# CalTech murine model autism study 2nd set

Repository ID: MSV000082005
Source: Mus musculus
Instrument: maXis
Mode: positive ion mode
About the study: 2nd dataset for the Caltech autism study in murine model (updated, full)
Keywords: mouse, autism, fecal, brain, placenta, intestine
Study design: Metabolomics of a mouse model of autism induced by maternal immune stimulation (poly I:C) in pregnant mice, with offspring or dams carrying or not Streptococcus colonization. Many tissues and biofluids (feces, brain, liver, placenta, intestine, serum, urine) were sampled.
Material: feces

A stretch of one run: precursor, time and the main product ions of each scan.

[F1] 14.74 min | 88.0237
peak_mz: 86.8628,86.9669,87.0052,87.0561
Relative intensity: 55,59,1000,45

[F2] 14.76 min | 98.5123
peak_mz: 77.9988,78.9993,86.0061,87.0048,89.9517,90.9493,95.0084,95.0303,96.0086,96.0883,97.0084
Relative intensity: 29,62,113,723,33,37,119,33,1000,29,117

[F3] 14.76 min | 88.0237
peak_mz: 74.9529,83.5226,86.0073,86.5028
Relative intensity: 765,706,1000,765

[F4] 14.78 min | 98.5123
peak_mz: 77.9998,86.0081,87.0042,88.0055,88.0273,89.0033,90.9506,95.0114,95.9651,96.0097,96.0952,97.0093
Relative intensity: 32,35,1000,69,56,30,68,182,30,998,38,160

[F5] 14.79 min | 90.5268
peak_mz: 77.9979,86.9773,87.0047,87.0534,88.0029,88.0242,89.0016
Relative intensity: 21,16,1000,24,58,177,27

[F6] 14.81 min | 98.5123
peak_mz: 77.9952,81.0334,86.0058,87.0047,88.0083,88.9513,90.9479,95.0127,95.9881,96.0097,97.0108
Relative intensity: 31,19,137,1000,55,20,77,53,17,906,47

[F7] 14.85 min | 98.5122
peak_mz: 78.0003,82.9974,83.9269,86.0072,87.0042,87.1061,88.0256,90.9481,95.0117,96.0095,96.0801,97.0117
Relative intensity: 83,27,11,30,1000,17,11,104,85,879,11,45

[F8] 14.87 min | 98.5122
peak_mz: 78.0008,79.9994,86.0046,87.0048,88.0069,88.9524,89.0958,89.9577,90.9480,95.0110,96.0093,97.0099
Relative intensity: 54,14,30,916,27,16,14,12,51,71,1000,14

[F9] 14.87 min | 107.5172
peak_mz: 77.9979,86.0070,87.0043,90.9454,91.9542,94.0097,95.0120,96.0078,99.0136,100.1303,105.0111
Relative intensity: 196,1000,315,115,100,103,701,146,87,37,90

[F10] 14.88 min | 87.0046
peak_mz: 86.0063,86.5055,87.0066
Relative intensity: 1000,87,101

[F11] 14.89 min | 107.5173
peak_mz: 77.0027,77.9995,86.0079,86.0445,87.0063,87.0455,88.9509,89.0026,89.0630,90.9467,92.0386,93.0196,95.0114,96.0064,97.0022,97.9571,99.0159,104.0173,104.9805
Relative intensity: 171,125,1000,100,121,117,132,121,75,146,139,306,676,93,82,114,117,352,110

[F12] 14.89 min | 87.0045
peak_mz: 84.0166,87.0061
Relative intensity: 206,1000

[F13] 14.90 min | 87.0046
peak_mz: 85.9509,86.0072,87.0054,87.0696
Relative intensity: 34,1000,435,59

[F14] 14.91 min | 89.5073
peak_mz: 77.9991,86.0067,87.0044
Relative intensity: 28,28,1000

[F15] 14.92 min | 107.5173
peak_mz: 86.0059,87.0016,93.0203,94.9975,95.0119,96.0102,96.0560,97.9518,98.0147,99.9404,104.0113,105.0124,105.9777
Relative intensity: 1000,266,78,67,203,181,69,56,138,60,54,102,30

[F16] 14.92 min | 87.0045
peak_mz: 85.0067,87.0044
Relative intensity: 126,1000

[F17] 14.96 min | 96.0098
peak_mz: 78.0018,79.9419,81.9361,86.0062,87.0053,90.9524,91.9470,94.0119,96.0092
Relative intensity: 70,58,43,208,1000,108,29,87,520

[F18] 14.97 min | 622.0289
peak_mz: 174.8986,184.9612,191.9456,203.9910,212.9103,227.9654,239.9467,243.9457,244.9856,245.9358,246.9247,247.9216,248.9159,250.9151,254.8706,254.9328,257.8696,265.9412,268.9274,269.9369,289.0013,289.9413,292.9061,316.9372,329.9603,331.9457,347.9691,349.9540,371.9465,413.9758,455.9716,475.9947,492.6974,539.2496,539.9932,622.0259
Relative intensity: 34,48,75,38,35,34,49,103,37,114,54,43,57,72,48,40,49,58,37,157,34,51,35,40,155,48,40,46,34,52,38,75,35,41,86,1000

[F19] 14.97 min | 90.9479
peak_mz: 80.1958,82.7302,87.0049,87.5078
Relative intensity: 108,47,1000,216

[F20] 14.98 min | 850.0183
peak_mz: 92.0329,152.9972,166.0289,171.9972,230.9105,234.9646,236.9577,246.9198,266.9275,290.8056,299.9285,319.9317,339.9392,356.9290,359.9406,388.9965,411.9132,411.9589,429.9586,431.9492,435.7657,451.9458,474.9161,543.9654,563.9661,567.8943,583.9686,655.9861,675.9284,675.9836,721.5226,734.1085,787.9913,808.0019,808.9914,809.9876
Relative intensity: 74,64,72,79,69,138,54,56,64,66,54,77,56,90,92,59,56,56,102,92,66,56,56,128,143,69,84,189,113,335,56,64,105,1000,79,61

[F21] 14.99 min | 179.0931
peak_mz: 95.0621,107.9530,109.9689,111.9626,113.9811,114.9703,123.0840,124.9644,125.9625,128.9499,133.9657,135.9454,137.9606,139.9320,139.9660,140.9625,143.9743,146.9559,153.9582,154.9638,155.9763,157.9738,158.9610,159.9680,161.9444,166.9822,167.9889,174.9712,176.9495,176.9713,179.0900
Relative intensity: 69,86,72,57,83,169,83,52,72,146,49,112,75,60,132,75,72,115,178,138,215,198,1000,126,63,80,69,72,57,244,160

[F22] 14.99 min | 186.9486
peak_mz: 74.9539,89.9394,91.9477,105.9373,106.9362,113.9315,114.9731,116.9712,117.9282,117.9557,117.9788,118.9406,119.9506,119.9761,121.9730,125.9612,128.9504,131.9773,132.9840,134.9574,135.9473,136.9521,137.9536,141.9525,143.9548,145.9293,146.9617,153.9536,159.9557,161.9382,161.9707,162.9628,163.9398,179.9532,181.9507,182.9627
Relative intensity: 81,61,61,100,89,89,278,189,78,103,425,336,175,186,61,61,169,64,61,67,272,358,69,144,64,258,172,395,69,83,89,86,600,136,1000,128

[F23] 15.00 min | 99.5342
peak_mz: 77.0021,78.0003,86.0086,87.0045,88.0064,90.9479,95.0137,95.9703,96.0097,97.0137,97.0842
Relative intensity: 14,106,18,1000,37,94,23,10,526,21,11

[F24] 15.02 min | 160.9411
peak_mz: 84.9615,89.9363,90.9458,91.9494,97.9678,99.9367,100.9419,102.9444,107.9493,108.9584,113.9641,114.9246,114.9704,115.9703,116.9773,117.9353,117.9795,118.9451,124.9677,128.9498,131.9740,135.9463,136.9502,136.9604,140.9546,141.9581,142.9860,144.9716,145.9394,146.9182,146.9454,146.9611,148.9758,149.9884,153.9556,154.9660
Relative intensity: 102,70,394,77,1000,99,67,74,92,299,961,85,672,134,120,271,324,123,222,768,922,366,67,85,88,352,74,81,109,95,116,183,85,77,697,109
